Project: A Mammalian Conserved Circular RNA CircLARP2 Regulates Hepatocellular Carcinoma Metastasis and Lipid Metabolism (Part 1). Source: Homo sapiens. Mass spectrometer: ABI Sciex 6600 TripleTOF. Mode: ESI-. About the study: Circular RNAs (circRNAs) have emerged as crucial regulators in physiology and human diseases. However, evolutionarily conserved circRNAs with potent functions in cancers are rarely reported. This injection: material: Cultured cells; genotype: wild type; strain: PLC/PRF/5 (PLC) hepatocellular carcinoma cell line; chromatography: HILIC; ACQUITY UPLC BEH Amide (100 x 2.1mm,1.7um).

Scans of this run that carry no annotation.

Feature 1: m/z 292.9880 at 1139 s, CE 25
236.1057: 100, 221.1549: 73, 157.0116: 53, 89.0236: 47, 220.1481: 19,
156.8949: 11, 125.1059: 6, 112.9845: 6, 229.2047: 5, 97.8569: 5

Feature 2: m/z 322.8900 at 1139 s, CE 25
255.2337: 100, 102.9561: 72, 265.1496: 29, 215.0053: 14, 104.9531: 13,
112.9851: 8, 306.9669: 6, 254.9258: 6, 276.3425: 6

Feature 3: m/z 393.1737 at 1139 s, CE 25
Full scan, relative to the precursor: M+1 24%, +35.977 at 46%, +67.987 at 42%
325.1853: 100, 189.0080: 24, 217.8601: 19, 104.9530: 18, 102.9560: 15,
90.0738: 10, 170.1044: 10, 324.7997: 9

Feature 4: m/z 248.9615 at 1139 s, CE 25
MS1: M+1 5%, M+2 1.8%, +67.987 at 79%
112.9849: 100, 180.9730: 2

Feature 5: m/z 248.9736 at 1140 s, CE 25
112.9850: 100, 248.9740: 61

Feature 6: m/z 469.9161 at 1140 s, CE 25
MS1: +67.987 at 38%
129.9752: 100, 214.6489: 32, 145.4733: 15, 290.2559: 14, 150.7437: 12

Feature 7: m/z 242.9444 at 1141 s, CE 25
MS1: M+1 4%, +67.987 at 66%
174.9560: 100, 146.9608: 26, 122.8935: 3, 189.0082: 2

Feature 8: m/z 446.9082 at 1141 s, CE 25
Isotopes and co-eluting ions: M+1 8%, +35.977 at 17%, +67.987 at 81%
174.9554: 100, 242.9434: 39, 311.1693: 28, 215.1485: 22, 82.9358: 13,
307.3481: 11

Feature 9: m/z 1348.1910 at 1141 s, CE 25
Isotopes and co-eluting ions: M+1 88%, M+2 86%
214.1139: 100, 645.9895: 39, 845.0292: 35, 510.2230: 34, 434.6758: 34,
259.0381: 32

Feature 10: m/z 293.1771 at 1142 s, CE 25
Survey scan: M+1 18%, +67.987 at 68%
236.1059: 100, 221.1552: 61, 157.0116: 57, 89.0236: 51, 293.1788: 51,
220.1470: 17, 156.8954: 10, 208.0654: 7, 216.0872: 6

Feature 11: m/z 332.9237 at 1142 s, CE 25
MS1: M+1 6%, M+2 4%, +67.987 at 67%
112.9849: 100, 265.1486: 17, 215.2322: 9, 180.9729: 8, 131.0656: 4,
88.9277: 3, 255.9912: 3

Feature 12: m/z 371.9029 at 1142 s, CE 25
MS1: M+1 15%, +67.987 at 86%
235.9270: 100, 214.0962: 77, 119.9463: 41, 81.1147: 22

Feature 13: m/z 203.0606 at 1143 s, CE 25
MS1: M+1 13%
161.0128: 100, 160.8927: 41, 203.0601: 26, 114.9380: 24, 118.9653: 11,
156.9985: 10, 116.9389: 9, 161.8943: 8, 158.9275: 6, 115.9202: 6,
145.0497: 5, 99.9250: 5, 145.0868: 5, 126.8565: 4

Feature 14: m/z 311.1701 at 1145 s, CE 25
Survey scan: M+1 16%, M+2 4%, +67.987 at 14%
311.1697: 100, 174.9559: 46, 146.9613: 3, 242.9440: 2, 92.9271: 1,
158.9764: 1

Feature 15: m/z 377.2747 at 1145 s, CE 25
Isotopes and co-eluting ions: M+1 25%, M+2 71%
104.9533: 100, 112.9851: 22, 216.1252: 16, 77.9087: 9, 245.8851: 9,
96.0163: 9, 368.0795: 9

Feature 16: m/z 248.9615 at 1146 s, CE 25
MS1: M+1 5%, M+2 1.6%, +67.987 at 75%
112.9849: 100

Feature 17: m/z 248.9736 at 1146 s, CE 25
112.9849: 100, 248.9740: 67, 180.9728: 2

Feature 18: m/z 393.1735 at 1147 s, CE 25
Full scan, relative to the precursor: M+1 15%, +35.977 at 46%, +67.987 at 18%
325.1850: 100, 104.9532: 21, 217.9202: 15, 189.0079: 14, 126.0569: 9

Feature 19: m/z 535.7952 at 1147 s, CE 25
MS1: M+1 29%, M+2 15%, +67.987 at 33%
301.9524: 100, 329.7847: 86, 172.7643: 56, 118.1886: 49, 276.2223: 44,
345.4594: 41

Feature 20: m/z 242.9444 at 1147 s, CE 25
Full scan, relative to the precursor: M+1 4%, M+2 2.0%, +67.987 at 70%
174.9560: 100, 146.9609: 25, 122.8940: 3

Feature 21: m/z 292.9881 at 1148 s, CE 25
236.1060: 100, 221.1553: 68, 157.0113: 53, 89.0237: 48, 220.1474: 17,
156.8953: 13, 156.9790: 6

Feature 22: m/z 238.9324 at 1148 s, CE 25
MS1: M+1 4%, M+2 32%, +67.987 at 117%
102.9561: 100, 112.9849: 9, 171.1020: 2, 111.0082: 2, 195.1393: 2

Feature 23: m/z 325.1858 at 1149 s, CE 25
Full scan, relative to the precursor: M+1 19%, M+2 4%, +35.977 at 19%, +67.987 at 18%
325.1857: 100, 104.9533: 4, 189.0084: 3, 214.0426: 2, 265.1485: 1,
102.9558: 1, 148.8252: 1, 180.8730: 1, 121.9431: 1, 142.9296: 1,
87.9438: 1

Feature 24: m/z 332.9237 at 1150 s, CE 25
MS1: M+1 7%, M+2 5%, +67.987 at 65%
112.9850: 100, 265.1484: 24, 215.2325: 8, 180.9730: 6, 270.1735: 4,
198.0997: 4

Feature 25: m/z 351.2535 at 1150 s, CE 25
283.2650: 100, 351.2529: 42, 146.9833: 38, 293.1793: 23, 236.1058: 22,
146.9657: 17, 221.1557: 14, 102.9563: 13, 157.0112: 9, 112.9854: 7,
91.9726: 6

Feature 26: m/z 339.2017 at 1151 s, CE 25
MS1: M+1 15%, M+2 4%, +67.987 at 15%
339.2011: 100, 112.9851: 2, 119.9460: 2, 203.9366: 1, 95.9304: 1,
337.0806: 1, 271.2278: 1, 216.8128: 1, 102.9559: 1, 161.1610: 1,
97.9266: 1

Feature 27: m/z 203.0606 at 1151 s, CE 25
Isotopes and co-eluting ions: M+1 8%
161.0129: 100, 160.8925: 35, 203.0609: 24, 114.9381: 22, 118.9656: 11,
161.8934: 8, 156.9994: 8, 158.9973: 7, 145.0863: 6, 116.9391: 6,
158.8920: 6, 115.9202: 5, 145.0507: 5, 99.9257: 4

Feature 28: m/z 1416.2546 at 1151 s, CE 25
213.9708: 100, 482.3026: 68, 391.6905: 51, 286.2204: 51, 249.2004: 49,
295.1372: 47, 186.8412: 46

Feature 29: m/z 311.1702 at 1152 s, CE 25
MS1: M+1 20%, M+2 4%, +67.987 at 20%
311.1698: 100, 174.9559: 37, 146.9607: 3, 92.9272: 2, 222.8481: 1,
242.9453: 1

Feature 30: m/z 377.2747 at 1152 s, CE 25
104.9533: 100, 112.9854: 33, 157.0118: 20, 214.9299: 19, 172.9409: 19,
240.9306: 17

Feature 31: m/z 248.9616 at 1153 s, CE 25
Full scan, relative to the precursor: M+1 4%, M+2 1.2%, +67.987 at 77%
112.9850: 100, 180.9730: 2

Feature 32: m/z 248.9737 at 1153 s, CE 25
112.9850: 100, 248.9741: 67, 180.9734: 2

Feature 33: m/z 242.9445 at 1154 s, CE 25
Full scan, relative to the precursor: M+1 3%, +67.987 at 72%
174.9559: 100, 146.9609: 26, 122.8938: 3, 189.0083: 2

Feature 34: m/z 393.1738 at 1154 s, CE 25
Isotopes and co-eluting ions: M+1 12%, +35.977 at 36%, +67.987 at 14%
325.1859: 100, 189.0088: 24, 104.9534: 19, 102.9564: 15, 112.9852: 11,
154.9378: 9, 301.9472: 8

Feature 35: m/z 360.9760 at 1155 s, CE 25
157.0117: 100, 236.1056: 58, 293.1764: 46, 221.1543: 36, 89.0237: 18,
112.9853: 18, 269.0192: 9, 171.9814: 8, 87.9725: 7

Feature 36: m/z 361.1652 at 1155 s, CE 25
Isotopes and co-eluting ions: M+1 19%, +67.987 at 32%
157.0116: 100, 236.1057: 92, 293.1780: 68, 221.1544: 48, 89.0235: 30,
361.1642: 16, 156.8940: 11, 213.7499: 11, 112.9854: 10, 115.0306: 9,
91.0071: 9

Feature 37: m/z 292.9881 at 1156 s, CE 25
236.1058: 100, 221.1550: 80, 157.0115: 53, 89.0235: 50, 156.8957: 17,
220.1470: 14, 112.9853: 8, 92.9274: 7, 208.0642: 6, 253.7230: 6,
252.9211: 6, 140.1054: 6, 141.9367: 6

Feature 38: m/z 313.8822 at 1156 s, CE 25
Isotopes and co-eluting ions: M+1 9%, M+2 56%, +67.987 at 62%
119.9464: 100, 92.9276: 10, 201.9939: 10

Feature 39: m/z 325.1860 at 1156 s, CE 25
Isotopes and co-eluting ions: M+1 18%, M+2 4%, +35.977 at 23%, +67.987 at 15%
325.1857: 100, 104.9534: 4, 189.0078: 3, 102.9559: 2, 121.9436: 2,
265.1477: 1, 144.9041: 1, 119.9464: 1, 139.9881: 1

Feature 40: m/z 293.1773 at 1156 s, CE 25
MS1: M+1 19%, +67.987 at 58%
236.1064: 100, 221.1552: 73, 293.1798: 59, 157.0114: 47, 89.0235: 42,
220.1465: 14, 92.9269: 11, 156.8954: 10, 214.0364: 10, 214.0561: 6,
112.9848: 6, 224.9913: 5, 102.9847: 5, 88.9892: 4

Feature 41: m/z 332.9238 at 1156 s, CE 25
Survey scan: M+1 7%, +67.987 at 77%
112.9850: 100, 265.1490: 23, 180.9729: 8, 301.9113: 5, 156.9113: 4,
102.0352: 4, 251.8580: 3, 146.9654: 3, 250.8634: 3, 116.0875: 3,
111.8680: 3, 270.7047: 3, 148.8187: 3

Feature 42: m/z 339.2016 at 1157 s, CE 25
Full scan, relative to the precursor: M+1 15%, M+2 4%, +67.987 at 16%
339.2012: 100, 203.9361: 3, 119.9459: 2, 112.9847: 2, 216.8243: 2,
102.9556: 1, 158.9279: 1, 169.8244: 1, 92.9271: 1, 292.0710: 1,
295.3055: 1, 107.1462: 1

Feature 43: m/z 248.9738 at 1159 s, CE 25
112.9849: 100, 248.9740: 64, 180.9734: 2

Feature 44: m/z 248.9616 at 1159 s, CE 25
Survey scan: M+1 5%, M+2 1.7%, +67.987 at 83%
112.9849: 100

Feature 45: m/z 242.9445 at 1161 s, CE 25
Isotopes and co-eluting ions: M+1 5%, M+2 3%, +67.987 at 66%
174.9560: 100, 146.9608: 24, 122.8941: 5, 148.9573: 2

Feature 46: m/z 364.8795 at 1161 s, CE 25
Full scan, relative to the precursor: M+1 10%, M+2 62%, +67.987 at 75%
92.9271: 100, 102.9562: 62, 297.1536: 26, 228.9034: 24, 214.9462: 12,
160.9142: 10, 170.9436: 10, 214.9256: 9, 321.6512: 8, 301.9089: 8,
117.8853: 7, 329.7730: 7, 158.9754: 7, 128.9150: 6

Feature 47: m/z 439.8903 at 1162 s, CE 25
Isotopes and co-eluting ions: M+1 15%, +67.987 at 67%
235.9258: 100, 119.9465: 27, 112.9851: 19, 156.9371: 18, 197.2466: 13,
308.2047: 12

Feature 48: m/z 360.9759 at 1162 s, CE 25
157.0116: 100, 236.1061: 81, 293.1779: 64, 221.1545: 52, 89.0237: 24,
112.9850: 17, 156.8947: 16, 345.8033: 11, 182.9477: 10

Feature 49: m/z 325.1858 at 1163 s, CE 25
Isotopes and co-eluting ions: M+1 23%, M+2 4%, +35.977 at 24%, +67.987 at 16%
325.1856: 100, 104.9532: 3, 189.0077: 3, 121.9434: 2, 214.0444: 2,
265.1490: 1, 144.9036: 1, 119.9463: 1, 129.9753: 1, 102.9559: 1,
112.9847: 1, 94.9247: 1

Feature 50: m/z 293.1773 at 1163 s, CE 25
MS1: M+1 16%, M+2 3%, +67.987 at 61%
236.1060: 100, 221.1552: 68, 293.1790: 55, 157.0114: 54, 89.0236: 50,
220.1484: 16, 156.8956: 16, 208.0659: 10, 112.9851: 9, 92.9271: 7,
120.1059: 5

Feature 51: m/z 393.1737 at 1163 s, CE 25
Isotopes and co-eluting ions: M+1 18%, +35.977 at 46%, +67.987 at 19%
325.1860: 100, 104.9533: 17, 189.0091: 13, 146.9648: 8, 215.2669: 8,
208.0703: 7, 102.9562: 7, 188.8934: 7, 112.9856: 6

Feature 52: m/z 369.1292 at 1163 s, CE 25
311.1690: 100, 164.9272: 84, 174.9559: 38, 232.9135: 27, 369.1271: 16,
99.0081: 16, 188.9423: 16, 92.9271: 14, 267.9696: 12, 232.9366: 11,
96.9212: 11, 121.0919: 10, 175.9209: 10, 90.0907: 9

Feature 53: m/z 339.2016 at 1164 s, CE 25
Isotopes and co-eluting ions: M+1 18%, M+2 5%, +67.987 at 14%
339.2012: 100, 203.9370: 2, 112.9852: 1, 119.9459: 1, 102.9559: 1,
194.0771: 1, 229.2748: 1

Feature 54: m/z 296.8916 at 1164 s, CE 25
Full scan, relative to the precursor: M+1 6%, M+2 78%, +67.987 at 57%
92.9272: 100, 102.9561: 49, 160.9148: 7, 216.8346: 5, 228.9018: 4,
170.9446: 4, 199.9527: 3, 160.9756: 3, 116.9923: 3, 82.1143: 3,
80.0019: 2, 86.0319: 2

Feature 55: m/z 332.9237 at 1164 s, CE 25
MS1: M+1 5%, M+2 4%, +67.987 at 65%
112.9850: 100, 265.1494: 23, 180.9731: 10, 146.9653: 6, 215.1558: 4,
170.1129: 3, 94.9239: 3

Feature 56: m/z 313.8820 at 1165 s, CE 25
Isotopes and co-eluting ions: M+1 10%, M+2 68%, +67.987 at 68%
119.9465: 100, 201.9941: 8, 92.9271: 7, 184.0361: 7, 112.9851: 7,
217.8598: 7, 88.9142: 7, 174.8815: 6

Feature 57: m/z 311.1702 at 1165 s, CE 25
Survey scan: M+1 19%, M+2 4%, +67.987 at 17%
311.1697: 100, 174.9558: 32, 92.9269: 2, 146.9606: 2, 242.9434: 1,
102.9559: 1, 301.9105: 1, 189.9582: 1

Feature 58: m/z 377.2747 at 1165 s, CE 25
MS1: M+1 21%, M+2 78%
104.9532: 100, 112.9849: 24, 157.0111: 14, 172.9406: 11, 75.9122: 9,
80.0373: 9, 128.0318: 8

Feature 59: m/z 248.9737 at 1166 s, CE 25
112.9850: 100, 248.9741: 65, 180.9726: 2

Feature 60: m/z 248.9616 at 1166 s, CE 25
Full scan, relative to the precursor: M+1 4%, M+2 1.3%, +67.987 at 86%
112.9850: 100, 180.9729: 2

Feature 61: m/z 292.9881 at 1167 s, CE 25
236.1060: 100, 221.1548: 63, 157.0116: 50, 89.0237: 41, 220.1483: 16,
92.9272: 12, 156.8956: 11, 164.9278: 5, 94.9245: 5, 208.0645: 5,
96.9211: 5, 221.9257: 5

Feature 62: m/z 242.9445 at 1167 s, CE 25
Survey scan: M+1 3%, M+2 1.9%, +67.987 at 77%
174.9559: 100, 146.9609: 25, 122.8934: 5, 216.2493: 3, 92.9269: 2,
189.0072: 2

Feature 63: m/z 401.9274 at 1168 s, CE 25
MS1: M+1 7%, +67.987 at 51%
129.9753: 100, 197.9633: 11, 322.1540: 7, 112.2952: 7

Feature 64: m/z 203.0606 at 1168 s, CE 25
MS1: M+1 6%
161.0132: 100, 160.8924: 59, 203.0611: 28, 114.9382: 26, 116.9388: 12,
115.9202: 9, 92.9276: 9, 118.9660: 9, 99.9251: 8, 158.8936: 8,
161.8941: 7, 179.0290: 7, 130.9746: 6, 166.8601: 6

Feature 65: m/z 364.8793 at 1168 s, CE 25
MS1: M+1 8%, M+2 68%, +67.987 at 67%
92.9272: 100, 102.9561: 71, 228.9032: 33, 297.1552: 30, 170.9448: 21,
160.9161: 8, 218.2760: 8, 81.9009: 6, 90.9882: 6

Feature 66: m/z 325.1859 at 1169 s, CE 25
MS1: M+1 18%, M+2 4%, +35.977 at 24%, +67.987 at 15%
325.1857: 100, 104.9534: 3, 189.0080: 2, 121.9432: 2, 265.1493: 1,
119.9463: 1, 102.9558: 1, 112.9852: 1, 92.9271: 1, 104.9601: 1,
267.8162: 1

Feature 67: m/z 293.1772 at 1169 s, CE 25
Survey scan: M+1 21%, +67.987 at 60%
236.1059: 100, 293.1789: 77, 221.1550: 76, 89.0236: 51, 157.0113: 50,
214.0497: 17, 220.1478: 15, 156.8957: 9, 208.0654: 7, 92.9269: 6,
119.9453: 6, 142.9260: 5

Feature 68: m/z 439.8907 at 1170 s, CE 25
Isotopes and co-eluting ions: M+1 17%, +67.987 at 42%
235.9265: 100, 215.0262: 19, 215.0459: 16, 119.9462: 13, 86.1235: 10

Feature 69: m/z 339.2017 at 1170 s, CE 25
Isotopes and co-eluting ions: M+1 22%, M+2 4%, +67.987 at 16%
339.2012: 100, 203.9369: 2, 119.9462: 2, 112.9850: 1, 102.9558: 1,
92.9276: 1, 104.9523: 1

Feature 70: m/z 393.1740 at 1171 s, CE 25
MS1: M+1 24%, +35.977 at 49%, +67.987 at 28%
325.1859: 100, 104.9535: 14, 230.7456: 10, 189.0086: 9, 277.9054: 7,
238.2969: 7

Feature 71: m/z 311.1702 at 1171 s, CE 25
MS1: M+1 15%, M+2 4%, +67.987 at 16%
311.1698: 100, 174.9559: 29, 146.9604: 3, 92.9270: 3, 242.9428: 1,
102.9561: 1, 115.9202: 1, 161.8935: 1, 170.9551: 1, 86.0583: 1

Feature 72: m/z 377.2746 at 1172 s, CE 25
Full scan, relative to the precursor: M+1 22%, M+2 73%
104.9532: 100, 112.9851: 24, 172.9405: 16, 240.9305: 10, 309.1776: 9,
301.9034: 8

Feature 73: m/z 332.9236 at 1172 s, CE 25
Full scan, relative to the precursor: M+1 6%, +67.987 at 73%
112.9849: 100, 265.1489: 25, 180.9733: 8, 146.9660: 5, 138.8752: 4,
94.9246: 4, 283.7470: 4, 201.1938: 3

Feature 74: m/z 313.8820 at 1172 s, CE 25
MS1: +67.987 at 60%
119.9464: 100, 92.9275: 16, 215.8588: 12, 147.2586: 7, 117.5609: 7,
298.4315: 7, 107.1978: 7

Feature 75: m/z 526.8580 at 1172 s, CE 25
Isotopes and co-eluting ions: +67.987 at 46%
102.9561: 100, 112.9851: 83, 238.9317: 38, 523.6548: 31, 472.9326: 29,
260.7423: 27, 320.1816: 26, 230.1463: 25

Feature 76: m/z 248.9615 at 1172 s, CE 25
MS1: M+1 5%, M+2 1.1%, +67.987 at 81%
112.9849: 100, 180.9724: 2

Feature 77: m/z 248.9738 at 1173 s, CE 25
112.9849: 100, 248.9741: 68, 180.9728: 2

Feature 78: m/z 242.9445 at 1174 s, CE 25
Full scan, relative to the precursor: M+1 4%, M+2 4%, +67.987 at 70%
174.9560: 100, 146.9609: 25, 122.8937: 5, 92.9275: 2, 148.9572: 2

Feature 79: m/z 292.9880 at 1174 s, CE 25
236.1061: 100, 221.1553: 72, 89.0237: 47, 157.0118: 46, 220.1468: 18,
156.8951: 14, 92.9273: 9

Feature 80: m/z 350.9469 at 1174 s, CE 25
146.9825: 100, 283.2657: 76, 146.9652: 58, 157.0115: 34, 221.1545: 29,
236.1058: 22, 89.0238: 19, 102.9559: 16, 132.1096: 15, 189.9082: 14,
105.9024: 12

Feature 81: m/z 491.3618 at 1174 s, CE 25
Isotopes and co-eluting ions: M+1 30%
456.1336: 100, 318.9776: 80, 358.8513: 73, 342.1494: 70, 361.2706: 65

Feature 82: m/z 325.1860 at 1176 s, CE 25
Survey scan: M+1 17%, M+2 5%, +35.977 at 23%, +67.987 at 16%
325.1857: 100, 104.9531: 3, 189.0085: 2, 121.9432: 2, 265.1488: 1,
102.9562: 1, 92.9269: 1, 156.0209: 1, 129.9753: 1, 160.8184: 1,
124.0140: 1, 242.7369: 1, 156.0735: 1, 104.9658: 1

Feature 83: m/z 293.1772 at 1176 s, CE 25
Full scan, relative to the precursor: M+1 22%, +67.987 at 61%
236.1059: 100, 221.1552: 78, 293.1789: 69, 157.0118: 60, 89.0236: 46,
220.1470: 16, 156.8958: 11, 92.9272: 9, 153.1357: 6, 164.9259: 6,
83.8831: 6

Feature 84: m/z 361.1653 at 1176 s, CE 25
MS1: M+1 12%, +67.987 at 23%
236.1057: 100, 157.0119: 94, 293.1765: 69, 221.1541: 49, 89.0237: 27,
156.8957: 14, 112.9849: 14, 166.9238: 12, 92.9273: 12, 101.0840: 10

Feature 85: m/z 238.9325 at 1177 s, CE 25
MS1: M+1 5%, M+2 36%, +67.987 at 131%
102.9561: 100, 112.9849: 10, 170.9445: 2

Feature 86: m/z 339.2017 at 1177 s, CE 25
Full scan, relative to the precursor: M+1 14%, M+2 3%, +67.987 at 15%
339.2014: 100, 203.9374: 2, 119.9465: 1, 92.9270: 1, 158.9277: 1,
159.9467: 1, 112.9849: 1, 104.8600: 1, 129.9755: 1, 131.1621: 1,
314.7729: 1

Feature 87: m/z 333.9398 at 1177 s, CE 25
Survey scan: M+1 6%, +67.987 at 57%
129.9753: 100, 112.9851: 7, 209.7076: 3, 211.3322: 3, 141.4404: 3,
135.4671: 3, 129.9498: 3, 130.3129: 3, 116.7620: 3

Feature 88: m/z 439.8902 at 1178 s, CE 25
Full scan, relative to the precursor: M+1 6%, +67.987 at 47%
235.9275: 100, 112.9848: 22, 119.9465: 19, 97.0804: 15, 102.1216: 14

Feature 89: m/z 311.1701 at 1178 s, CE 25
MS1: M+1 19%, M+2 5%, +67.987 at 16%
311.1698: 100, 174.9560: 28, 92.9272: 3, 146.9609: 2, 102.9558: 1,
242.9463: 1, 96.0557: 1, 122.1323: 1, 142.1403: 1

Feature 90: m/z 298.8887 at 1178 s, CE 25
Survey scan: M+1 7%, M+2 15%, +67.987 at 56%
94.9243: 100, 104.9531: 29, 102.9561: 27, 215.1938: 8, 252.9971: 8,
104.0774: 4, 293.2782: 4, 107.1383: 4, 88.9663: 4

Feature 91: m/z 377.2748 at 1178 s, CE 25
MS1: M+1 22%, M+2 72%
104.9532: 100, 112.9851: 21, 240.9289: 17, 172.9418: 11, 88.0262: 9,
111.9809: 9, 102.9559: 8, 154.1213: 8, 149.0743: 8, 237.2231: 7
